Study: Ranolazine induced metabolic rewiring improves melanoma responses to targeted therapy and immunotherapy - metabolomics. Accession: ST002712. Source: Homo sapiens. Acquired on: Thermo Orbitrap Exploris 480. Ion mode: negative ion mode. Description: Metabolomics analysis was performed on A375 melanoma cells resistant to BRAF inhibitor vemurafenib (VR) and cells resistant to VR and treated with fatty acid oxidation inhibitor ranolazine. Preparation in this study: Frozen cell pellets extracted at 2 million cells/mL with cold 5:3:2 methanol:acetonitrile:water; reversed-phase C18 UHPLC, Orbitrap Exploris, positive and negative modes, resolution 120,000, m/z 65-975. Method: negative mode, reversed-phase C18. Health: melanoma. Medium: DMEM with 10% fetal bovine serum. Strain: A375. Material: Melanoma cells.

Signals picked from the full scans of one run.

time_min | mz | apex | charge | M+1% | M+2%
0.81 | 662.908 | 1.1e5 | - | - | -
0.81 | 600.913 | 1.1e5 | - | - | -
0.81 | 685.931 | 1.0e5 | - | - | -
0.81 | 894.902 | 9.1e4 | - | - | -
0.81 | 756.933 | 8.1e4 | - | - | -
0.81 | 816.931 | 7.4e4 | - | - | -
0.81 | 840.893 | 6.8e4 | - | - | -
0.81 | 575.915 | 6.0e4 | - | - | -
0.82 | 426.961 | 3.8e5 | - | - | -
0.82 | 638.947 | 2.2e5 | - | - | -
0.82 | 704.919 | 2.2e5 | - | - | -
0.82 | 329.988 | 1.7e5 | - | - | -
0.82 | 563.934 | 1.1e5 | - | - | -
0.82 | 517.958 | 1.0e5 | - | - | -
0.82 | 640.906 | 8.9e4 | - | - | -
0.82 | 225.062 | 8.6e4 | - | - | -
0.82 | 796.868 | 8.4e4 | - | - | -
0.82 | 157.012 | 8.3e4 | - | - | -
0.82 | 398.930 | 7.9e4 | - | - | -
0.82 | 657.918 | 7.2e4 | - | - | -
0.82 | 690.903 | 1.7e5 | - | - | -
0.82 | 466.954 | 1.7e5 | - | - | -
0.82 | 619.930 | 1.1e5 | - | - | -
0.82 | 714.865 | 9.4e4 | - | - | -
0.82 | 637.921 | 8.8e4 | - | - | -
0.83 | 624.932 | 2.0e5 | - | - | -
0.83 | 570.924 | 1.6e5 | - | - | -
0.83 | 772.907 | 1.6e5 | - | - | -
0.83 | 454.930 | 7.9e4 | - | - | -
0.83 | 315.972 | 7.1e4 | - | - | -
0.83 | 145.051 | 5.9e4 | - | - | -
0.83 | 518.967 | 5.1e5 | 1 | 13 | -
0.83 | 141.021 | 2.2e5 | - | - | -
0.83 | 556.944 | 2.0e5 | - | - | -
0.83 | 412.946 | 1.8e5 | - | - | -
0.83 | 142.996 | 1.5e5 | - | - | -
0.83 | 744.912 | 1.1e5 | - | - | -
0.83 | 452.938 | 1.0e5 | - | - | -
0.83 | 604.935 | 9.5e4 | - | - | -
0.83 | 572.939 | 7.6e4 | - | - | -
0.83 | 870.885 | 5.8e4 | - | - | -
0.84 | 344.958 | 2.7e5 | - | - | -
0.84 | 384.951 | 1.4e5 | - | - | -
0.84 | 302.948 | 1.1e5 | - | - | -
0.84 | 728.880 | 9.2e4 | - | - | -
0.84 | 692.919 | 6.6e4 | - | - | -
0.84 | 514.917 | 6.0e4 | - | - | -
0.84 | 104.954 | 6.0e4 | - | - | -
0.84 | 330.943 | 1.4e5 | - | - | -
0.84 | 686.870 | 6.9e4 | - | - | -
0.84 | 676.888 | 6.7e4 | - | - | -
0.84 | 78.919 | 5.4e4 | - | - | -
0.84 | 504.952 | 2.0e5 | - | - | -
0.84 | 608.901 | 1.7e5 | - | - | -
0.84 | 648.893 | 8.9e4 | - | - | -
0.84 | 642.897 | 5.5e4 | - | - | -
0.85 | 368.977 | 7.6e5 | - | - | -
0.85 | 436.964 | 4.8e5 | - | - | -
0.85 | 516.952 | 3.9e5 | - | - | -
0.85 | 382.956 | 3.2e5 | - | - | -
0.85 | 502.936 | 3.1e5 | - | - | -
0.85 | 542.929 | 2.2e5 | - | - | -
0.85 | 586.955 | 1.9e5 | - | - | -
0.85 | 622.916 | 1.7e5 | - | - | -
0.85 | 652.927 | 1.7e5 | - | - | -
0.85 | 451.983 | 1.3e5 | - | - | -
0.85 | 540.913 | 1.2e5 | - | - | -
0.85 | 580.905 | 1.2e5 | - | - | -
0.85 | 520.926 | 7.1e4 | - | - | -
0.85 | 344.932 | 6.7e4 | - | - | -
0.85 | 624.874 | 6.6e4 | - | - | -
0.85 | 638.889 | 6.4e4 | - | - | -
0.85 | 586.897 | 5.5e4 | - | - | -
0.85 | 399.980 | 5.3e4 | - | - | -
0.85 | 96.970 | 7.1e5 | - | - | -
0.85 | 180.067 | 4.5e5 | - | - | -
0.85 | 526.897 | 1.3e5 | - | - | -
0.85 | 532.926 | 1.2e5 | - | - | -
0.85 | 262.070 | 9.5e4 | - | - | -
0.85 | 594.885 | 6.5e4 | - | - | -
0.85 | 490.915 | 5.6e4 | - | - | -
0.86 | 252.083 | 1.5e5 | - | - | -
0.86 | 71.014 | 9.1e4 | - | - | -
0.86 | 518.910 | 9.1e4 | - | - | -
0.86 | 280.078 | 7.4e4 | - | - | -
0.86 | 716.880 | 5.4e4 | - | - | -
0.86 | 416.089 | 7.3e4 | - | - | -
0.86 | 400.058 | 5.5e4 | - | - | -
0.87 | 450.923 | 1.0e5 | - | - | -
0.87 | 238.067 | 6.6e4 | - | - | -
0.87 | 566.890 | 6.1e4 | - | - | -
0.87 | 558.902 | 6.1e4 | - | - | -
0.87 | 334.086 | 6.0e4 | - | - | -
0.87 | 352.945 | 3.8e5 | - | - | -
0.87 | 434.949 | 3.6e5 | - | - | -
0.87 | 392.938 | 1.9e5 | - | - | -
0.87 | 422.949 | 1.6e5 | - | - | -
0.87 | 170.080 | 1.3e5 | - | - | -
0.87 | 610.916 | 7.2e4 | - | - | -
0.87 | 632.862 | 7.2e4 | - | - | -
0.87 | 672.854 | 6.3e4 | - | - | -
0.87 | 318.055 | 6.0e4 | - | - | -
0.88 | 646.877 | 9.0e4 | - | - | -
0.88 | 134.047 | 6.4e4 | - | - | -
0.88 | 287.977 | 6.4e4 | - | - | -
0.88 | 97.041 | 2.5e5 | - | - | -
0.88 | 262.955 | 2.5e5 | - | - | -
0.88 | 474.941 | 1.9e5 | - | - | -
0.88 | 131.091 | 8.8e4 | - | - | -
0.88 | 564.874 | 8.0e4 | - | - | -
0.88 | 286.916 | 7.3e4 | - | - | -
0.88 | 354.961 | 4.3e5 | 1 | 10 | -
0.88 | 444.894 | 1.0e5 | - | - | -
0.88 | 604.866 | 5.8e4 | - | - | -
0.88 | 426.935 | 5.5e4 | - | - | -
0.89 | 460.925 | 1.7e5 | - | - | -
0.89 | 188.939 | 1.4e5 | - | - | -
0.89 | 488.920 | 1.2e5 | - | - | -
0.89 | 528.913 | 8.7e4 | - | - | -
0.89 | 290.924 | 6.9e4 | - | - | -
0.89 | 288.932 | 6.6e4 | - | - | -
0.89 | 550.858 | 6.4e4 | - | - | -
0.89 | 172.958 | 6.1e4 | - | - | -
0.89 | 392.881 | 5.8e4 | - | - | -
0.89 | 300.953 | 2.4e5 | - | - | -
0.89 | 218.950 | 2.1e5 | - | - | -
0.89 | 94.981 | 1.6e5 | - | - | -
0.89 | 458.910 | 1.5e5 | - | - | -
0.89 | 164.978 | 1.1e5 | - | - | -
0.89 | 304.940 | 1.0e5 | - | - | -
0.89 | 370.935 | 8.9e4 | - | - | -
0.89 | 498.902 | 7.9e4 | - | - | -
0.89 | 482.871 | 7.0e4 | - | - | -
0.90 | 376.907 | 1.7e5 | - | - | -
0.90 | 182.989 | 1.5e5 | - | - | -
0.90 | 220.945 | 1.3e5 | - | - | -
0.90 | 222.937 | 9.4e4 | - | - | -
0.90 | 416.899 | 7.5e4 | - | - | -
0.90 | 522.863 | 6.0e4 | - | - | -
0.90 | 326.909 | 5.5e4 | - | - | -
0.90 | 248.939 | 1.3e5 | - | - | -
0.90 | 588.835 | 5.6e4 | - | - | -
0.90 | 122.968 | 5.5e4 | - | - | -
0.91 | 162.960 | 2.9e5 | - | - | -
0.91 | 338.930 | 2.8e5 | - | - | -
0.91 | 310.935 | 2.8e5 | - | - | -
0.91 | 258.942 | 1.1e5 | - | - | -
0.91 | 400.868 | 7.1e4 | - | - | -
0.91 | 490.936 | 6.5e4 | - | - | -
0.91 | 272.958 | 4.5e5 | - | - | -
0.91 | 270.942 | 4.2e5 | - | - | -
0.91 | 190.955 | 3.5e5 | - | - | -
0.91 | 420.933 | 2.9e5 | - | - | -
0.91 | 228.932 | 2.0e5 | - | - | -
0.91 | 227.401 | 1.7e5 | - | - | -
0.91 | 340.945 | 1.7e5 | - | - | -
0.91 | 256.927 | 1.6e5 | - | - | -
0.91 | 406.917 | 1.3e5 | - | - | -
0.91 | 152.978 | 1.3e5 | - | - | -
0.91 | 71.014 | 9.1e4 | - | - | -
0.91 | 334.896 | 7.0e4 | - | - | -
0.91 | 362.891 | 6.5e4 | - | - | -
0.91 | 268.924 | 6.1e4 | - | - | -
0.91 | 372.927 | 5.9e4 | - | - | -
0.91 | 74.962 | 5.7e4 | - | - | -
0.91 | 354.904 | 5.5e4 | - | - | -
0.91 | 230.947 | 5.2e4 | - | - | -
0.92 | 227.398 | 1.4e5 | - | - | -
0.92 | 99.008 | 7.6e4 | - | - | -
0.92 | 556.908 | 5.3e4 | - | - | -
0.93 | 113.024 | 9.8e4 | - | - | -
0.93 | 84.991 | 6.1e5 | - | - | -
0.93 | 100.986 | 2.2e5 | - | - | -
0.93 | 378.922 | 1.3e5 | - | - | -
0.93 | 296.919 | 9.6e4 | - | - | -
0.93 | 244.963 | 9.2e4 | - | - | -
0.93 | 446.910 | 6.7e4 | - | - | -
0.93 | 99.008 | 6.5e4 | - | - | -
0.93 | 206.929 | 5.7e4 | - | - | -
0.93 | 484.887 | 5.6e4 | - | - | -
0.94 | 262.929 | 5.7e4 | - | - | -
0.94 | 84.991 | 5.8e5 | - | - | -
0.94 | 176.984 | 8.1e4 | - | - | -
0.95 | 324.914 | 7.0e4 | - | - | -
0.96 | 84.991 | 5.5e5 | - | - | -
0.96 | 75.009 | 5.4e5 | - | - | -
0.96 | 68.014 | 3.5e5 | - | - | -
0.96 | 98.025 | 2.6e5 | - | - | -
0.97 | 76.988 | 7.4e4 | - | - | -
0.98 | 89.024 | 5.8e5 | - | - | -
0.98 | 368.940 | 8.2e4 | - | - | -
1.00 | 99.009 | 8.0e4 | - | - | -
1.00 | 85.029 | 7.6e4 | - | - | -
1.01 | 316.979 | 8.0e4 | - | - | -
1.03 | 96.970 | 5.5e5 | - | - | -
1.03 | 84.991 | 4.3e5 | - | - | -
1.04 | 303.961 | 6.2e4 | - | - | -
1.04 | 89.024 | 5.6e5 | - | - | -
1.04 | 187.010 | 1.0e5 | - | - | -
1.05 | 99.009 | 7.8e4 | - | - | -
1.05 | 84.009 | 8.4e4 | - | - | -
1.05 | 107.025 | 6.2e4 | - | - | -
1.05 | 111.020 | 6.1e4 | - | - | -
1.05 | 283.029 | 6.0e4 | - | - | -
1.06 | 89.024 | 5.2e5 | - | - | -
1.07 | 317.977 | 1.0e5 | - | - | -
1.07 | 65.015 | 1.0e5 | - | - | -
1.07 | 125.036 | 5.4e4 | - | - | -
1.08 | 227.401 | 8.4e4 | - | - | -
1.09 | 302.969 | 6.8e4 | - | - | -
1.09 | 91.030 | 7.0e4 | - | - | -
1.09 | 96.009 | 5.6e4 | - | - | -
1.10 | 106.041 | 1.5e5 | - | - | -
1.11 | 89.024 | 5.0e5 | - | - | -
1.11 | 142.020 | 3.8e5 | - | - | -
1.11 | 68.014 | 3.3e5 | - | - | -
1.12 | 87.045 | 1.2e5 | - | - | -
1.12 | 135.045 | 6.5e4 | - | - | -
1.12 | 95.025 | 1.5e5 | - | - | -
1.12 | 65.999 | 5.8e4 | - | - | -
1.14 | 181.009 | 4.6e5 | - | - | -
1.14 | 96.970 | 5.2e5 | - | - | -
1.14 | 68.014 | 3.4e5 | - | - | -
1.14 | 121.030 | 2.6e5 | - | - | -
1.14 | 113.036 | 1.7e5 | - | - | -
1.14 | 232.059 | 1.4e5 | - | - | -
1.16 | 84.991 | 3.0e5 | - | - | -
1.16 | 121.030 | 2.5e5 | - | - | -
1.16 | 235.974 | 5.0e5 | - | - | -
1.17 | 246.075 | 1.5e5 | - | - | -
1.17 | 217.003 | 2.6e5 | - | - | -
1.18 | 96.960 | 9.2e4 | - | - | -
1.18 | 141.014 | 5.7e4 | - | - | -
1.19 | 85.004 | 1.5e5 | - | - | -
1.19 | 99.009 | 7.4e4 | - | - | -
1.22 | 96.970 | 4.4e5 | - | - | -
1.22 | 69.009 | 1.2e5 | - | - | -
1.22 | 115.040 | 2.2e5 | - | - | -
1.23 | 121.030 | 2.5e5 | - | - | -
1.23 | 142.020 | 2.5e5 | - | - | -
1.23 | 99.009 | 7.7e4 | - | - | -
1.24 | 115.051 | 3.2e5 | - | - | -
1.25 | 87.009 | 2.0e5 | - | - | -
1.26 | 121.030 | 2.2e5 | - | - | -
1.26 | 227.401 | 6.0e4 | - | - | -
1.29 | 84.991 | 2.3e5 | - | - | -
1.29 | 72.993 | 1.0e5 | - | - | -
1.29 | 75.009 | 4.6e5 | - | - | -
1.29 | 86.025 | 2.5e5 | - | - | -
1.29 | 89.024 | 5.1e5 | - | - | -
1.30 | 142.020 | 2.3e5 | - | - | -
1.31 | 74.025 | 3.4e5 | - | - | -
1.31 | 99.020 | 1.6e5 | - | - | -
1.31 | 103.015 | 9.7e4 | - | - | -
1.31 | 96.970 | 4.1e5 | - | - | -
1.31 | 121.030 | 2.4e5 | - | - | -
1.31 | 194.906 | 2.2e5 | - | - | -
1.32 | 147.045 | 5.9e4 | - | - | -
1.33 | 165.075 | 1.1e5 | - | - | -
1.34 | 194.906 | 2.4e5 | - | - | -
1.34 | 115.040 | 2.1e5 | - | - | -
1.35 | 117.929 | 1.0e5 | - | - | -
1.35 | 99.009 | 6.7e4 | - | - | -
1.37 | 89.024 | 5.1e5 | - | - | -
1.38 | 98.025 | 3.3e5 | - | - | -
1.38 | 68.014 | 2.8e5 | - | - | -
1.38 | 84.991 | 2.3e5 | - | - | -
1.38 | 121.030 | 2.2e5 | - | - | -
1.39 | 99.007 | 2.6e5 | - | - | -
1.40 | 194.906 | 2.4e5 | - | - | -
1.44 | 194.906 | 2.5e5 | - | - | -
1.46 | 121.030 | 2.4e5 | - | - | -
1.46 | 89.024 | 5.1e5 | - | - | -
1.47 | 115.040 | 2.4e5 | - | - | -
1.48 | 145.963 | 1.8e5 | - | - | -
1.48 | 166.994 | 1.1e5 | - | - | -
1.48 | 117.019 | 1.0e5 | - | - | -
1.49 | 161.046 | 1.2e5 | - | - | -
1.50 | 194.906 | 2.6e5 | - | - | -
1.52 | 99.007 | 2.3e5 | - | - | -
1.52 | 121.030 | 2.3e5 | - | - | -
1.53 | 194.906 | 2.4e5 | - | - | -
1.53 | 116.035 | 8.9e4 | - | - | -
1.53 | 132.923 | 6.1e4 | - | - | -
1.53 | 74.025 | 3.4e5 | - | - | -
1.54 | 75.009 | 4.4e5 | 1 | 2 | -
1.54 | 99.006 | 2.3e5 | - | - | -
1.56 | 221.958 | 1.8e5 | - | - | -
1.56 | 177.968 | 1.7e5 | - | - | -
1.56 | 238.969 | 5.3e4 | - | - | -
1.56 | 121.030 | 2.3e5 | - | - | -
1.56 | 115.040 | 2.1e5 | - | - | -
1.56 | 202.987 | 1.3e5 | - | - | -
1.56 | 89.024 | 4.8e5 | - | - | -
1.56 | 176.970 | 7.0e4 | - | - | -
1.58 | 87.009 | 1.8e5 | - | - | -
1.58 | 174.955 | 1.4e5 | - | - | -
1.59 | 235.974 | 6.6e5 | - | - | -
1.59 | 121.030 | 2.4e5 | - | - | -
1.59 | 302.963 | 6.7e4 | - | - | -
1.60 | 194.906 | 2.2e5 | - | - | -
1.60 | 99.006 | 2.2e5 | - | - | -
1.60 | 220.960 | 1.7e5 | - | - | -
1.60 | 115.040 | 2.2e5 | - | - | -
1.62 | 87.009 | 2.0e5 | - | - | -
1.62 | 89.024 | 4.8e5 | - | - | -
1.62 | 222.956 | 7.1e4 | - | - | -
1.64 | 145.963 | 1.7e5 | - | - | -
1.64 | 103.004 | 5.6e4 | - | - | -
1.65 | 121.030 | 2.2e5 | - | - | -
1.65 | 89.024 | 5.0e5 | - | - | -
1.66 | 74.025 | 3.1e5 | - | - | -
1.66 | 113.024 | 8.3e4 | - | - | -
1.67 | 194.906 | 2.0e5 | - | - | -
1.68 | 127.040 | 8.9e4 | - | - | -
1.68 | 121.030 | 2.5e5 | - | - | -
1.69 | 87.045 | 1.2e5 | - | - | -
1.70 | 99.008 | 1.5e5 | - | - | -
1.70 | 115.040 | 2.1e5 | - | - | -
1.71 | 87.009 | 1.8e5 | - | - | -
1.72 | 71.014 | 1.2e5 | - | - | -
1.73 | 157.051 | 1.5e5 | - | - | -
1.74 | 194.906 | 1.7e5 | - | - | -
1.74 | 211.061 | 5.9e4 | - | - | -
1.74 | 169.051 | 5.5e4 | - | - | -
1.74 | 74.025 | 3.1e5 | - | - | -
1.74 | 187.010 | 1.5e5 | - | - | -
1.74 | 68.014 | 3.0e5 | - | - | -
1.74 | 201.026 | 2.1e5 | 1 | 8 | -
1.74 | 187.098 | 1.3e5 | 1 | 20 | -
1.75 | 245.103 | 3.2e5 | 1 | 11 | -
1.75 | 213.077 | 1.8e5 | 1 | 15 | -
1.75 | 167.035 | 7.4e4 | - | - | -
1.75 | 259.082 | 6.2e4 | - | - | -
1.75 | 233.103 | 5.6e4 | - | - | -
1.75 | 215.092 | 5.8e5 | 1 | 11 | -
1.75 | 202.108 | 1.1e5 | - | - | -
1.75 | 123.045 | 7.1e4 | - | - | -
1.75 | 136.052 | 6.4e4 | - | - | -
1.75 | 134.047 | 5.6e4 | - | - | -
1.76 | 186.114 | 1.5e5 | - | - | -
1.76 | 243.087 | 1.1e5 | - | - | -
1.76 | 164.072 | 1.9e5 | - | - | -
1.76 | 145.087 | 9.3e4 | - | - | -
1.76 | 241.072 | 9.1e4 | - | - | -
1.77 | 229.108 | 4.7e5 | 1 | 12 | -
1.77 | 109.041 | 2.1e5 | - | - | -
1.77 | 95.025 | 1.5e5 | - | - | -
1.77 | 92.025 | 1.1e5 | - | - | -
1.77 | 91.030 | 9.1e4 | - | - | -
1.77 | 82.030 | 7.6e4 | - | - | -
1.77 | 110.036 | 6.1e4 | - | - | -
1.77 | 273.098 | 4.2e5 | 1 | 12 | -
1.77 | 106.041 | 3.4e5 | - | - | -
1.77 | 236.093 | 2.2e5 | - | - | -
1.77 | 247.119 | 2.1e5 | - | - | -
1.77 | 227.093 | 1.8e5 | - | - | -
1.77 | 239.093 | 1.7e5 | - | - | -
1.77 | 526.165 | 8.5e4 | - | - | -
1.77 | 124.052 | 7.8e4 | - | - | -
1.77 | 165.019 | 6.8e4 | - | - | -
1.77 | 137.024 | 6.4e4 | - | - | -
1.77 | 189.113 | 5.8e4 | - | - | -
1.77 | 173.082 | 5.8e4 | - | - | -
1.78 | 257.103 | 7.4e5 | 1 | 14 | -
1.78 | 271.070 | 6.3e5 | 1 | 10 | -
1.78 | 259.119 | 4.2e5 | 1 | 11 | -
1.78 | 199.098 | 4.0e5 | 1 | 13 | -
1.78 | 285.086 | 3.7e5 | - | - | -
1.78 | 299.114 | 1.8e5 | - | - | -
1.78 | 197.082 | 1.5e5 | - | - | -
1.78 | 225.065 | 8.1e4 | - | - | -
1.78 | 293.052 | 6.9e4 | - | - | -
1.78 | 339.057 | 6.7e4 | - | - | -
1.78 | 281.103 | 6.5e4 | - | - | -
1.78 | 297.098 | 6.3e4 | - | - | -
1.78 | 174.059 | 5.5e4 | - | - | -
1.78 | 155.108 | 1.1e5 | - | - | -
1.78 | 283.083 | 7.1e4 | - | - | -
1.78 | 179.035 | 6.1e4 | - | - | -
1.79 | 273.134 | 6.9e5 | 1 | 15 | -
1.79 | 201.113 | 4.3e5 | 1 | 12 | -
1.79 | 311.114 | 7.7e4 | - | - | -
1.79 | 243.171 | 6.2e4 | - | - | -
1.79 | 898.124 | 1.8e5 | - | - | -
1.79 | 833.685 | 1.5e5 | - | - | -
1.79 | 200.129 | 1.3e5 | - | - | -
1.79 | 897.969 | 1.3e5 | - | - | -
1.79 | 311.067 | 1.1e5 | - | - | -
1.79 | 325.129 | 9.3e4 | - | - | -
1.79 | 253.108 | 7.8e4 | - | - | -
1.79 | 151.040 | 6.3e4 | - | - | -
1.79 | 182.010 | 3.5e5 | - | - | -
1.79 | 171.048 | 3.0e5 | - | - | -
1.79 | 207.012 | 1.3e5 | - | - | -
1.79 | 360.239 | 1.3e5 | - | - | -
1.79 | 341.124 | 7.7e4 | - | - | -
1.79 | 193.051 | 7.1e4 | - | - | -
1.79 | 369.119 | 5.7e4 | - | - | -
1.79 | 371.135 | 5.6e4 | - | - | -
